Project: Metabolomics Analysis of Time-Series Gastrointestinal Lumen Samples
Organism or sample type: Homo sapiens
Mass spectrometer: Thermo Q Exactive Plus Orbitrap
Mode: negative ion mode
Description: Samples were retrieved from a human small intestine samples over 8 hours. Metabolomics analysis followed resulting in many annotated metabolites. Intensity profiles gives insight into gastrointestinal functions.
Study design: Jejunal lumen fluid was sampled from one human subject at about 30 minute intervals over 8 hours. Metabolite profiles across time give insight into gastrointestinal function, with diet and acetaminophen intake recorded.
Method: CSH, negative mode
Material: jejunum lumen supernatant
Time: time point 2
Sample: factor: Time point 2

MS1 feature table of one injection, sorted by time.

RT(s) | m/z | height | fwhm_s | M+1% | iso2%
23 | 161.0074 | 2.1e5 | 2 | - | -
23 | 334.1756 | 2.1e5 | 2 | - | -
23 | 214.1431 | 2.1e5 | 4 | - | -
23 | 433.1117 | 2.0e5 | 3 | - | -
23 | 328.1859 | 1.7e5 | 2 | - | -
23 | 300.1913 | 1.6e5 | 2 | - | -
23 | 133.0488 | 1.4e5 | 3 | - | -
23 | 372.2120 | 6.0e4 | 2 | - | -
24 | 277.0718 | 4.3e5 | 2 | - | -
24 | 293.1745 | 4.3e5 | 1 | - | -
24 | 531.1171 | 3.9e5 | 2 | - | -
24 | 285.0246 | 3.3e5 | 1 | - | -
24 | 524.1455 | 3.1e5 | 2 | - | -
24 | 481.2420 | 3.1e5 | 2 | - | -
24 | 206.0501 | 2.8e5 | 2 | - | -
24 | 245.0638 | 2.4e5 | 3 | - | -
24 | 351.0706 | 2.2e5 | 4 | - | -
24 | 181.9899 | 1.7e5 | 4 | - | -
24 | 193.0338 | 1.6e5 | 4 | - | -
24 | 305.0656 | 1.5e5 | 2 | - | -
24 | 115.0190 | 1.3e5 | 3 | - | -
24 | 289.0705 | 9.6e4 | 4 | - | -
24 | 211.0657 | 7.8e4 | 12 | - | -
24 | 339.0705 | 6.0e4 | 4 | - | -
24 | 139.0052 | 4.5e5 | 2 | - | -
24 | 547.1653 | 3.9e5 | 2 | - | -
24 | 193.0700 | 3.8e5 | 2 | - | -
24 | 187.0402 | 3.7e5 | 2 | - | -
24 | 423.1098 | 2.8e5 | 1 | - | -
24 | 204.0544 | 2.6e5 | 2 | - | -
24 | 257.0534 | 2.6e5 | 2 | - | -
24 | 119.0331 | 2.4e5 | 2 | - | -
24 | 190.0340 | 2.3e5 | 2 | - | -
24 | 225.0570 | 2.2e5 | 3 | - | -
24 | 239.0758 | 1.9e5 | 1 | - | -
24 | 209.0434 | 1.5e5 | 3 | - | -
24 | 207.0656 | 1.3e5 | 5 | - | -
24 | 381.1180 | 1.2e5 | 3 | - | -
24 | 469.1125 | 1.1e5 | 3 | - | -
24 | 383.0815 | 3.8e5 | 2 | - | -
24 | 398.0706 | 3.7e5 | 4 | - | -
24 | 361.0926 | 3.4e5 | 1 | - | -
24 | 191.0179 | 2.9e5 | 2 | - | -
24 | 131.0332 | 2.8e5 | 2 | - | -
24 | 253.0918 | 2.8e5 | 2 | - | -
24 | 213.0155 | 2.7e5 | 2 | - | -
24 | 371.0517 | 2.6e5 | 2 | - | -
24 | 219.0482 | 2.2e5 | 2 | - | -
24 | 269.0169 | 2.2e5 | 4 | - | -
24 | 350.0864 | 2.2e5 | 5 | - | -
24 | 177.0387 | 2.0e5 | 2 | - | -
24 | 173.0187 | 1.9e5 | 2 | - | -
24 | 221.0650 | 1.9e5 | 2 | - | -
24 | 173.0801 | 1.8e5 | 2 | - | -
24 | 425.1038 | 1.8e5 | 2 | - | -
24 | 145.0488 | 1.5e5 | 2 | - | -
24 | 180.0648 | 1.4e5 | 1 | - | -
24 | 321.0966 | 1.4e5 | 3 | - | -
24 | 194.0441 | 1.3e5 | 4 | - | -
24 | 177.0177 | 1.3e5 | 4 | - | -
24 | 135.0277 | 1.3e5 | 3 | - | -
25 | 234.9742 | 3.7e5 | 3 | - | -
25 | 254.0139 | 3.7e5 | 2 | - | -
25 | 208.9842 | 3.2e5 | 2 | - | -
25 | 241.0105 | 3.2e5 | 3 | - | -
25 | 130.0855 | 3.1e5 | 2 | - | -
25 | 165.0400 | 2.7e5 | 2 | - | -
25 | 138.9857 | 2.1e5 | 2 | - | -
25 | 147.9447 | 1.7e5 | 3 | - | -
25 | 178.0493 | 1.4e5 | 3 | - | -
25 | 201.1119 | 1.2e5 | 3 | - | -
25 | 303.1436 | 7.0e4 | 3 | - | -
25 | 162.0542 | 5.6e4 | 2 | - | -
25 | 291.0863 | 5.5e4 | 6 | - | -
25 | 155.9611 | 3.4e5 | 2 | - | -
25 | 185.1165 | 1.3e5 | 3 | - | -
25 | 228.1591 | 1.1e5 | 4 | - | -
26 | 166.9778 | 4.2e5 | 2 | - | -
26 | 167.9772 | 2.7e5 | 4 | - | -
26 | 247.0593 | 2.4e5 | 4 | - | -
26 | 186.9842 | 2.1e5 | 1 | - | -
26 | 202.9441 | 4.0e5 | 4 | - | -
26 | 156.9891 | 2.5e5 | 6 | - | -
26 | 194.9045 | 1.8e5 | 2 | - | -
26 | 141.9807 | 1.8e5 | 2 | - | -
26 | 123.9702 | 1.4e5 | 2 | - | -
26 | 175.0231 | 1.3e5 | 4 | - | -
26 | 143.9765 | 1.0e5 | 2 | - | -
26 | 130.9424 | 9.7e4 | 3 | - | -
27 | 225.1592 | 4.5e5 | 2 | - | -
27 | 390.2378 | 3.3e5 | 2 | - | -
27 | 356.2537 | 3.3e5 | 2 | - | -
27 | 164.0700 | 2.2e5 | 4 | - | -
27 | 133.0125 | 2.1e5 | 4 | - | -
27 | 319.1898 | 2.0e5 | 2 | - | -
27 | 203.0811 | 1.4e5 | 2 | - | -
27 | 381.0791 | 1.3e5 | 4 | - | -
27 | 415.1013 | 1.0e5 | 3 | - | -
27 | 261.1361 | 3.0e5 | 1 | - | -
27 | 287.0546 | 2.9e5 | 5 | - | -
27 | 235.0598 | 2.8e5 | 5 | - | -
27 | 487.3037 | 2.3e5 | 2 | - | -
27 | 319.0808 | 1.6e5 | 2 | - | -
27 | 200.9483 | 1.4e5 | 3 | - | -
27 | 199.1324 | 1.4e5 | 3 | - | -
27 | 240.8692 | 1.3e5 | 3 | - | -
27 | 309.0733 | 1.2e5 | 2 | - | -
27 | 145.0125 | 9.9e4 | 6 | - | -
27 | 243.1702 | 9.7e4 | 2 | - | -
27 | 374.2196 | 9.7e4 | 2 | - | -
27 | 237.8698 | 8.7e4 | 3 | - | -
28 | 448.3048 | 3.0e5 | 2 | - | -
28 | 121.0277 | 2.3e5 | 4 | - | -
28 | 351.2157 | 1.9e5 | 3 | - | -
28 | 176.0337 | 1.5e5 | 7 | - | -
28 | 317.0653 | 1.3e5 | 3 | - | -
28 | 259.0597 | 1.2e5 | 4 | - | -
28 | 191.0335 | 1.0e5 | 4 | - | -
28 | 215.0807 | 5.4e4 | 4 | - | -
28 | 135.0341 | 1.8e5 | 3 | - | -
28 | 329.1739 | 1.4e5 | 2 | - | -
28 | 203.0696 | 1.3e5 | 1 | - | -
28 | 271.0602 | 1.1e5 | 5 | - | -
28 | 311.0545 | 1.0e5 | 2 | - | -
28 | 256.2349 | 9.2e4 | 6 | - | -
29 | 212.0955 | 2.0e5 | 7 | - | -
29 | 309.1693 | 1.9e5 | 3 | - | -
29 | 132.8661 | 1.8e5 | 4 | - | -
29 | 144.0437 | 1.5e5 | 3 | - | -
29 | 267.0650 | 1.3e5 | 2 | - | -
29 | 213.0187 | 1.2e5 | 8 | - | -
29 | 335.1847 | 1.7e5 | 2 | - | -
29 | 285.0392 | 1.3e5 | 4 | - | -
29 | 214.0644 | 1.5e5 | 4 | - | -
29 | 138.0179 | 1.4e5 | 4 | - | -
29 | 315.1351 | 1.3e5 | 2 | - | -
29 | 515.1172 | 1.2e5 | 5 | - | -
29 | 299.0048 | 9.7e4 | 3 | - | -
30 | 349.2005 | 8.2e4 | 4 | - | -
30 | 341.1742 | 1.0e5 | 2 | - | -
30 | 212.0446 | 1.0e5 | 2 | - | -
31 | 212.1255 | 4.3e5 | 3 | - | -
31 | 137.0258 | 2.1e5 | 3 | - | -
31 | 249.1483 | 1.6e5 | 1 | - | -
31 | 166.0313 | 1.1e5 | 6 | - | -
31 | 143.1060 | 2.2e5 | 3 | - | -
31 | 215.0808 | 1.1e5 | 5 | - | -
32 | 212.0509 | 1.8e5 | 4 | - | -
32 | 329.0837 | 2.2e5 | 2 | - | -
32 | 157.0852 | 8.4e4 | 6 | - | -
33 | 402.2591 | 2.5e5 | 2 | - | -
33 | 377.2368 | 2.2e5 | 2 | - | -
33 | 283.1359 | 2.1e5 | 2 | - | -
33 | 319.1899 | 1.0e5 | 3 | - | -
33 | 238.9105 | 9.6e4 | 4 | - | -
33 | 175.9514 | 9.3e4 | 2 | - | -
33 | 249.1482 | 2.0e5 | 1 | - | -
33 | 137.0257 | 1.3e5 | 3 | - | -
33 | 134.8635 | 1.2e5 | 7 | - | -
33 | 418.9111 | 8.4e4 | 8 | - | -
34 | 292.9444 | 2.0e5 | 5 | - | -
34 | 336.9082 | 1.1e5 | 9 | - | -
34 | 118.9678 | 5.5e4 | 13 | - | -
35 | 146.0230 | 1.0e5 | 4 | - | -
35 | 370.8667 | 9.5e4 | 4 | - | -
36 | 135.0342 | 2.0e5 | 5 | - | -
36 | 212.0990 | 1.4e5 | 11 | - | -
36 | 307.1570 | 3.5e5 | 2 | - | -
36 | 439.1107 | 3.1e5 | 2 | - | -
36 | 212.0513 | 2.1e5 | 7 | - | -
36 | 309.1515 | 1.9e5 | 3 | - | -
36 | 213.1356 | 1.1e5 | 6 | - | -
36 | 172.9516 | 6.5e4 | 4 | - | -
36 | 148.1114 | 1.4e5 | 2 | - | -
37 | 144.9728 | 2.5e5 | 33 | - | -
37 | 239.0582 | 1.7e5 | 2 | - | -
37 | 119.0233 | 8.1e4 | 3 | - | -
37 | 471.1158 | 4.0e5 | 2 | - | -
37 | 379.1541 | 3.1e5 | 3 | - | -
37 | 139.0052 | 2.1e5 | 11 | - | -
37 | 355.1100 | 2.0e5 | 3 | - | -
38 | 202.9858 | 1.4e5 | 12 | - | -
38 | 183.0106 | 9.9e4 | 2 | - | -
38 | 212.1089 | 7.1e4 | 6 | - | -
38 | 201.0239 | 9.8e4 | 8 | - | -
39 | 358.1494 | 1.2e5 | 5 | - | -
39 | 237.8698 | 9.8e4 | 5 | - | -
39 | 155.0000 | 2.8e5 | 5 | - | -
39 | 212.9256 | 2.5e5 | 7 | - | -
39 | 116.9327 | 2.3e5 | 16 | - | -
39 | 211.2263 | 1.7e5 | 3 | - | -
39 | 158.8692 | 8.4e4 | 9 | - | -
39 | 364.8877 | 8.2e4 | 9 | - | -
40 | 171.1374 | 4.1e5 | 3 | - | -
40 | 316.9221 | 8.3e4 | 12 | - | -
40 | 212.0957 | 2.3e5 | 15 | - | -
40 | 207.1375 | 1.3e5 | 2 | - | -
41 | 433.2151 | 3.5e5 | 1 | - | -
41 | 137.0258 | 2.0e5 | 4 | - | -
41 | 396.9287 | 1.7e5 | 7 | - | -
